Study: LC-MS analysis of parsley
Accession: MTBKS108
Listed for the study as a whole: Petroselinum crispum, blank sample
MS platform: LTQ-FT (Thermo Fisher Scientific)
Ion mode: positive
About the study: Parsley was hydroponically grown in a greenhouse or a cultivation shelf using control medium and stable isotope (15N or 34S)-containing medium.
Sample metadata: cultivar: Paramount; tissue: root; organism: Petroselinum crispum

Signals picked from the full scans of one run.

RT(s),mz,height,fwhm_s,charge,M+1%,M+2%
897,1125.8817,1.3e4,31,-,-,-
901,409.0183,1.7e5,51,1,13,-
901,438.9794,1.6e5,44,1,15,12
901,310.1128,3.5e4,36,-,-,-
901,967.4229,2.6e4,38,-,-,-
901,750.2036,2.4e4,18,-,-,-
901,404.0341,2.4e4,25,-,-,-
901,401.1284,2.2e4,28,-,-,-
901,238.0925,1.2e4,22,-,-,-
905,508.0829,4.8e4,32,-,-,-
905,407.0499,3.7e4,32,-,-,-
905,524.1020,3.1e4,37,-,-,-
905,744.2039,1.6e4,48,-,-,-
905,575.0953,1.1e4,30,-,-,-
908,604.0992,2.5e4,25,-,-,-
911,615.1244,7.4e4,51,1,36,-
911,781.0928,1.8e4,52,-,-,-
911,602.0506,1.3e4,14,-,-,-
911,818.0501,1.3e4,26,-,-,-
915,418.1545,8.1e4,52,-,-,-
915,646.0666,6.0e4,48,-,-,-
915,855.1684,5.3e4,24,1,35,-
915,574.1083,3.1e4,26,-,-,-
915,516.1154,2.8e4,18,-,-,-
915,612.6437,2.7e4,69,-,-,-
915,590.0720,2.0e4,33,-,-,-
915,316.0541,1.9e4,51,-,-,-
915,371.1531,1.7e4,62,-,-,-
915,780.0862,1.7e4,26,-,-,-
915,931.1877,1.4e4,22,-,-,-
919,617.1133,9.8e4,52,1,28,-
919,455.0474,7.4e4,39,1,17,-
919,532.1345,3.4e4,30,2,43,-
919,543.1307,2.5e4,47,-,-,-
919,631.1053,1.9e4,54,-,-,-
919,420.1025,1.6e4,24,-,-,-
923,663.1428,5.4e4,34,1,22,-
923,417.1960,3.1e4,61,1,19,-
923,439.0839,1.9e4,52,-,-,-
923,915.2160,1.6e4,61,-,-,-
928,209.1017,2.0e4,77,-,-,-
928,425.0867,1.6e4,21,-,-,-
928,662.1366,1.4e4,26,-,-,-
932,226.1282,6.2e4,47,-,-,-
932,631.1939,1.5e4,30,-,-,-
932,454.0382,1.4e4,42,-,-,-
932,343.1228,1.1e4,44,-,-,-
934,489.1917,4.2e4,91,-,-,-
937,247.0575,2.4e4,52,-,-,-
940,588.0604,3.6e4,61,-,-,-
940,559.1080,3.5e4,38,1,21,-
940,367.0810,1.4e4,45,-,-,-
940,739.1501,1.1e4,33,-,-,-
945,397.0411,2.2e4,58,-,-,-
945,605.1367,1.7e4,40,-,-,-
949,501.1018,2.4e4,53,-,-,-
952,693.1281,1.1e4,51,-,-,-
967,351.0132,1.7e4,83,-,-,-
967,499.1147,1.2e4,32,-,-,-
972,531.0626,2.7e4,62,1,23,-
976,530.0551,2.1e4,43,-,-,-
981,321.9611,3.4e4,43,-,-,-
981,379.9664,2.7e4,62,1,35,-
985,293.0077,3.9e4,49,-,-,-
988,322.9692,1.8e4,43,-,-,-
1002,422.0499,1.3e4,35,-,-,-
1007,614.2984,1.8e4,29,-,-,-
1010,460.2018,2.3e4,78,1,30,-
1010,509.0080,1.1e4,28,-,-,-
1020,447.0316,1.4e4,32,-,-,-
1023,546.1148,1.3e4,25,-,-,-
1026,721.2122,1.8e4,46,-,-,-
1026,263.0868,1.1e4,57,-,-,-
1029,458.2221,2.7e4,155,-,-,-
1029,322.0764,2.5e4,46,-,-,-
1029,310.1126,1.9e4,65,-,-,-
1032,472.1654,4.2e4,56,-,-,-
1032,814.2121,1.5e4,38,-,-,-
1032,575.0678,1.3e4,18,-,-,-
1032,504.0307,1.2e4,28,-,-,-
1035,171.0761,2.1e4,56,-,-,-
1035,634.0763,2.0e4,29,-,-,-
1035,130.0496,1.5e4,49,-,-,-
1039,297.0477,5.1e4,35,-,-,-
1039,633.0734,3.0e4,42,-,-,-
1039,505.0379,1.8e4,49,-,-,-
1039,604.1206,1.7e4,35,-,-,-
1042,813.2153,4.0e4,35,-,-,-
1042,815.2063,1.7e4,17,-,-,-
1042,673.2180,1.2e4,30,-,-,-
1045,319.0707,1.3e4,39,-,-,-
1045,716.1331,1.3e4,67,-,-,-
1045,490.1966,1.3e4,54,-,-,-
1049,519.2122,2.1e4,126,-,-,-
1049,750.2066,1.8e4,105,-,-,-
1049,967.4201,1.5e4,76,-,-,-
1049,653.1450,1.2e4,27,-,-,-
1049,518.4670,1.1e4,52,-,-,-
1053,338.1439,3.8e4,85,-,-,-
1053,747.0891,1.3e4,29,-,-,-
1056,1124.1133,1.6e4,75,-,-,-
1059,311.1233,4.8e4,61,1,31,-
1059,959.6671,1.3e4,38,-,-,-
1067,524.1921,1.7e5,83,1,26,8
1071,673.2237,1.3e4,34,-,-,-
1071,518.4647,1.1e4,20,-,-,-
1074,390.1390,1.9e4,47,-,-,-
1078,747.0890,1.5e4,41,-,-,-
1078,677.0179,1.5e4,91,-,-,-
1078,1124.0978,1.4e4,19,-,-,-
1081,571.1275,3.6e4,79,-,-,-
1081,390.1752,1.4e4,59,-,-,-
1083,374.1071,3.3e4,33,-,-,-
1083,964.8278,2.3e4,18,-,-,-
1083,562.0732,1.7e4,102,-,-,-
1083,587.0885,1.5e4,40,-,-,-
1083,422.1101,1.3e4,80,-,-,-
1083,610.5650,1.1e4,44,-,-,-
1086,550.1966,3.7e4,43,-,-,-
1086,701.2887,1.9e4,184,-,-,-
1086,563.8349,1.2e4,37,-,-,-
1090,182.0809,1.4e5,72,1,9,-
1093,862.3532,1.2e5,58,1,38,-
1093,165.0545,2.0e4,66,-,-,-
1093,1124.1147,1.5e4,19,-,-,-
1093,561.1959,1.4e4,59,-,-,-
1096,864.3338,4.6e4,73,1,36,-
1096,572.3572,1.5e4,62,-,-,-
1096,927.2278,1.3e4,28,-,-,-
1096,365.1035,1.1e4,138,-,-,-
1099,487.2126,1.2e5,186,-,-,-
1099,359.1736,7.6e4,138,-,-,-
1099,677.0248,1.2e4,76,-,-,-
1103,379.0994,1.7e5,158,1,15,-
1103,562.9525,1.5e4,79,-,-,-
1103,518.4629,1.1e4,36,-,-,-
1106,386.2013,6.7e4,150,-,-,-
1106,967.4094,1.5e4,26,-,-,-
1109,719.2354,1.7e5,149,1,31,-
1109,1059.3719,3.8e4,131,1,42,28
1109,705.2362,1.9e4,125,1,36,-
1109,395.0615,1.1e4,97,-,-,-
1118,721.2253,2.6e4,210,-,-,-
1118,748.6531,1.1e4,23,-,-,-
1122,734.1900,1.4e4,116,1,55,-
1125,488.2197,1.7e4,189,-,-,-
1131,394.0547,1.5e4,120,-,-,-
1147,470.2181,1.5e5,38,1,24,-
1147,441.0685,1.6e4,126,-,-,-
1147,704.2669,1.4e4,123,-,-,-
1151,700.2842,6.3e4,199,-,-,-
1175,561.1951,1.1e4,56,-,-,-
1179,324.2065,5.4e4,997,1,24,-
1183,543.1317,1.7e4,19,-,-,-
1187,662.2126,1.7e4,51,-,-,-
1187,636.2695,1.6e4,19,-,-,-
1193,444.2068,1.5e4,70,-,-,-
1202,474.2170,2.2e4,68,-,-,-
1204,436.3413,1.8e4,161,-,-,-
1209,305.1704,2.0e4,11,-,-,-
1216,638.2124,1.3e5,13,-,-,-
1216,491.1974,9.3e4,17,-,-,-
1221,437.9714,1.2e5,16,-,-,-
1221,562.9531,2.8e4,52,-,-,-
1221,1127.6513,2.7e4,30,-,-,-
1221,748.6424,1.8e4,22,-,-,-
1225,409.0183,9.3e4,16,-,-,-
1225,778.1078,8.9e4,20,1,70,-
1225,490.1937,7.8e4,26,-,-,-
1225,438.9788,6.8e4,16,-,-,-
1225,562.1950,4.4e4,16,-,-,-
1225,612.6448,1.8e4,33,-,-,-
1225,674.4862,1.1e4,28,-,-,-
1229,571.1260,1.0e5,24,1,18,-
1229,749.1535,7.2e4,20,-,-,-
1229,555.1512,4.4e4,24,1,21,-
1232,587.0893,3.6e4,22,-,-,-
1232,583.1266,1.1e4,16,-,-,-
1234,557.1274,2.2e4,30,-,-,-
1234,897.2678,1.6e4,31,-,-,-
1234,523.2228,1.1e4,45,-,-,-
1237,812.3739,2.9e4,34,-,-,-
1237,586.0814,2.9e4,38,-,-,-
1239,926.2191,3.1e4,38,1,86,-
1239,381.0892,1.2e4,57,-,-,-
1248,446.1486,1.6e4,14,-,-,-
1256,307.0828,1.3e5,19,2,21,-
1256,477.1507,7.6e4,19,2,36,-
1256,613.1585,7.3e4,19,1,24,-
1256,647.2187,5.7e4,19,2,42,-
1256,817.2881,2.2e4,16,2,73,-
1256,394.0550,1.8e4,34,-,-,-
1256,1059.3783,1.7e4,72,-,-,-
1259,705.2339,2.1e4,34,-,-,-
1259,473.1857,2.0e4,41,-,-,-
1259,441.0680,1.9e4,36,-,-,-
1259,395.0621,1.2e4,135,-,-,-
1261,380.1028,2.4e4,129,-,-,-
1261,734.1924,2.1e4,31,-,-,-
1263,701.2903,1.8e4,38,-,-,-
1267,488.2215,1.6e4,81,-,-,-
1270,385.1323,2.8e4,25,-,-,-
1270,368.5899,1.3e4,26,-,-,-
1274,339.0916,1.3e5,22,-,-,-
1274,763.2249,7.7e4,25,1,26,-
1274,321.0812,6.8e4,22,-,-,-
1274,516.2260,6.0e4,22,1,21,-
1274,769.2594,5.9e4,15,-,-,-
1274,807.2143,4.2e4,19,-,-,-
1274,747.2490,4.2e4,28,1,45,-
1274,385.1336,2.3e4,31,-,-,-
1274,779.1856,2.1e4,18,-,-,-
1274,520.7151,1.4e4,42,-,-,-
1274,481.1327,1.1e4,26,-,-,-
1278,423.0892,8.0e4,22,-,-,-
1278,593.2292,3.5e4,22,-,-,-
1278,430.1912,3.4e4,28,-,-,-
1278,407.1157,2.4e4,22,-,-,-
1278,171.0762,2.3e4,21,-,-,-
1278,531.2049,2.2e4,19,-,-,-
1278,750.2042,1.9e4,44,-,-,-
1278,702.2400,1.9e4,21,-,-,-
1278,563.8348,1.8e4,64,-,-,-
1278,675.7499,1.7e4,88,-,-,-
1282,360.1749,2.9e4,141,-,-,-
1282,570.1961,2.0e4,16,-,-,-
1282,560.3226,1.8e4,42,-,-,-
1282,852.1404,1.7e4,16,-,-,-
1282,491.1454,1.5e4,17,-,-,-
1282,130.0497,1.5e4,15,-,-,-
1282,340.1963,1.3e4,32,-,-,-
1285,226.1283,7.8e4,28,-,-,-
1285,292.1024,4.2e4,21,-,-,-
1285,562.9534,3.0e4,35,-,-,-
1285,967.4154,2.3e4,45,-,-,-
1285,959.6761,2.1e4,35,-,-,-
1285,591.0536,2.1e4,21,-,-,-
1285,247.0575,1.8e4,16,-,-,-
1285,254.1593,1.5e4,23,-,-,-
1285,231.0836,1.3e4,16,-,-,-
1285,516.9761,1.3e4,23,-,-,-
1285,520.4633,1.2e4,35,-,-,-
1288,379.0994,1.8e5,152,-,-,-
1288,417.1959,8.8e4,23,-,-,-
1288,962.2440,3.0e4,61,-,-,-
1288,935.1892,2.0e4,64,-,-,-
1288,519.2134,2.0e4,67,-,-,-
1288,566.2660,1.6e4,23,-,-,-
1288,747.0905,1.6e4,26,-,-,-
1288,340.1079,1.4e4,20,-,-,-
1288,568.2134,1.2e4,20,-,-,-
1288,518.0918,1.1e4,21,-,-,-
1291,295.1019,8.9e4,140,1,11,-
1291,363.1256,6.8e4,138,-,-,-
1291,209.1017,4.5e4,31,-,-,-
1291,470.1068,4.3e4,28,1,45,-
1291,441.1539,4.2e4,23,-,-,-
1291,549.2374,3.4e4,30,-,-,-
1291,510.1766,2.7e4,20,-,-,-
1291,550.2057,2.1e4,23,-,-,-
1291,444.1550,1.9e4,12,-,-,-
1291,325.1123,1.6e4,16,-,-,-
1291,571.2263,1.5e4,24,-,-,-
1291,599.2442,1.2e4,16,-,-,-
1295,573.1964,3.3e4,30,-,-,-
1295,462.0098,1.7e4,14,-,-,-
1295,486.2186,1.3e4,23,-,-,-
1295,325.0701,1.2e4,17,-,-,-
1295,723.0921,1.1e4,31,-,-,-
1298,341.1436,3.0e4,138,-,-,-
1298,602.1494,2.3e4,38,-,-,-
1302,719.2360,1.5e5,152,1,28,16
1302,726.3367,1.9e4,63,-,-,-
1302,344.0905,1.9e4,28,-,-,-
1302,708.2391,1.1e4,40,-,-,-
1305,487.2128,9.9e4,143,-,-,-
1305,704.2646,3.0e4,111,-,-,-
1305,508.1692,2.8e4,26,-,-,-
1305,934.1862,2.3e4,69,-,-,-
1308,594.0531,2.0e4,43,1,36,-
1308,265.0914,1.1e4,60,-,-,-
1312,387.2048,3.2e4,135,-,-,-
1315,1038.4491,1.4e4,40,-,-,-
1315,594.0494,1.4e4,60,1,52,-
1317,703.2611,9.2e4,107,-,-,-
1317,614.2976,2.0e4,38,-,-,-
1320,441.0677,2.0e4,62,-,-,-
1325,734.1902,2.7e4,73,-,-,-
1328,705.2345,2.8e4,76,-,-,-
1328,473.1850,2.4e4,63,-,-,-
1328,1059.3642,1.3e4,29,-,-,-
1328,439.1202,1.1e4,118,-,-,-
1331,394.0549,2.0e4,80,-,-,-
1331,538.1684,1.3e4,32,-,-,-
1334,545.2183,3.5e4,68,-,-,-
1334,566.1479,1.6e4,70,-,-,-
1337,964.8284,1.7e4,72,-,-,-
1348,1059.3751,1.5e4,84,-,-,-
1358,812.3743,4.0e4,54,1,39,-
1358,444.2065,1.5e4,114,-,-,-
1360,474.2375,2.6e4,51,-,-,-
1360,512.0826,1.2e4,42,-,-,-
1364,229.1543,1.3e4,91,-,-,-
1364,750.2100,1.1e4,42,-,-,-
1367,513.0896,1.4e4,42,-,-,-
1372,530.1997,3.1e4,17,-,-,-
1385,390.1389,2.7e4,27,-,-,-
1390,728.3165,2.4e4,16,-,-,-
1394,388.1809,4.4e4,18,-,-,-
1394,502.2485,2.5e4,16,-,-,-
1409,464.1752,1.6e5,17,-,-,-
1409,1127.6267,1.2e4,29,-,-,-
1413,474.2187,5.2e4,31,-,-,-
1413,610.2317,3.1e4,26,-,-,-
1413,522.3791,2.4e4,21,1,33,-
1413,1120.6064,1.4e4,58,-,-,-
1418,422.1106,2.7e4,81,-,-,-
1418,516.2274,2.5e4,23,-,-,-
1428,502.2484,1.6e5,18,-,-,-
1428,409.1099,3.1e4,14,-,-,-
1432,241.1543,3.7e4,40,-,-,-
1437,843.0940,1.8e4,47,-,-,-
1437,1124.1248,1.6e4,26,-,-,-
1437,959.6801,1.4e4,72,-,-,-
1437,562.0706,1.3e4,43,-,-,-
1441,524.1937,9.5e4,26,1,25,42
1441,660.2112,8.8e4,26,1,32,-
1441,363.1542,6.2e4,16,-,-,-
1441,165.0544,5.3e4,16,-,-,-
1441,223.1072,3.1e4,16,-,-,-
1441,962.2445,3.0e4,84,-,-,-
1441,572.3563,2.9e4,16,-,-,-
1441,967.4258,1.8e4,68,-,-,-
1441,572.1982,1.8e4,26,-,-,-
1441,747.0850,1.8e4,59,-,-,-
1441,677.0214,1.3e4,58,-,-,-
1441,675.7547,1.1e4,75,-,-,-
1441,518.4654,1.1e4,31,-,-,-
1441,136.0753,1.1e4,22,-,-,-
1444,369.1281,6.5e4,22,-,-,-
1444,561.1960,1.5e4,72,-,-,-
1444,512.1750,1.5e4,16,-,-,-
1448,383.1441,4.7e4,57,1,16,-
1453,418.1330,1.3e4,36,-,-,-
1462,502.2476,2.9e4,16,-,-,-
1469,610.2325,6.9e4,22,1,28,-
1469,268.1037,6.3e4,14,-,-,-
1469,474.2176,4.8e4,22,-,-,-
1469,818.2896,3.5e4,14,-,-,-
1469,522.3781,2.9e4,22,1,38,-
1469,634.2900,2.0e4,14,-,-,-
1469,132.1019,1.4e4,22,-,-,-
1469,1127.6439,1.1e4,26,-,-,-
1469,704.2172,1.1e4,22,-,-,-
1469,750.2112,1.1e4,23,-,-,-
1473,967.4171,1.2e4,36,-,-,-
1481,352.0623,1.9e4,42,-,-,-
1489,496.1650,4.1e4,58,-,-,-
1489,456.1543,1.3e4,44,-,-,-
1489,479.1386,1.2e4,61,-,-,-
1495,487.2129,6.3e4,29,-,-,-
1495,394.0551,4.4e4,29,1,42,-
1495,836.3030,4.3e4,29,1,55,-
1495,562.9529,3.4e4,44,-,-,-
1495,474.2449,1.7e4,17,-,-,-
1495,610.5634,1.4e4,61,-,-,-
1495,698.0712,1.2e4,14,-,-,-
1499,427.1445,1.8e5,14,-,-,-
1499,708.2395,1.7e5,18,2,62,-
1499,878.8104,1.7e5,14,1,25,-
1499,1048.3765,1.6e5,14,2,68,-
1499,259.0810,1.5e5,18,-,-,-
1499,1074.3285,1.2e5,18,1,45,-
1499,870.3221,1.2e5,14,-,-,-
1499,863.3303,1.2e5,14,2,58,-
1499,877.8079,1.2e5,14,-,-,-
1499,363.1257,1.2e5,21,1,16,-
1499,1045.3762,1.0e5,18,-,-,-
1499,1218.4426,8.1e4,14,-,-,-
1499,707.7383,7.8e4,14,-,-,-
1499,530.1856,7.3e4,21,2,38,-
1499,693.2609,7.1e4,18,2,51,-
1499,470.1886,6.9e4,21,-,-,-
1499,1033.3968,6.7e4,14,-,-,-
1499,812.3749,6.7e4,17,-,-,-
1499,814.3232,6.4e4,10,-,-,-
1499,700.7574,6.1e4,18,-,-,-
1499,870.8243,5.8e4,18,-,-,-
1499,209.1020,5.2e4,18,-,-,-
1499,517.7168,5.1e4,21,-,-,-
1499,559.1869,4.9e4,10,-,-,-
1499,1040.3997,4.7e4,14,-,-,-
1499,964.8278,4.5e4,37,-,-,-
1499,538.6743,4.2e4,18,-,-,-
1499,742.3327,4.0e4,14,-,-,-
1499,458.2225,3.9e4,21,-,-,-
1499,368.1041,3.8e4,18,-,-,-
1499,360.1165,3.8e4,21,-,-,-
1499,503.1980,3.5e4,14,-,-,-
1499,967.4363,3.5e4,18,-,-,-
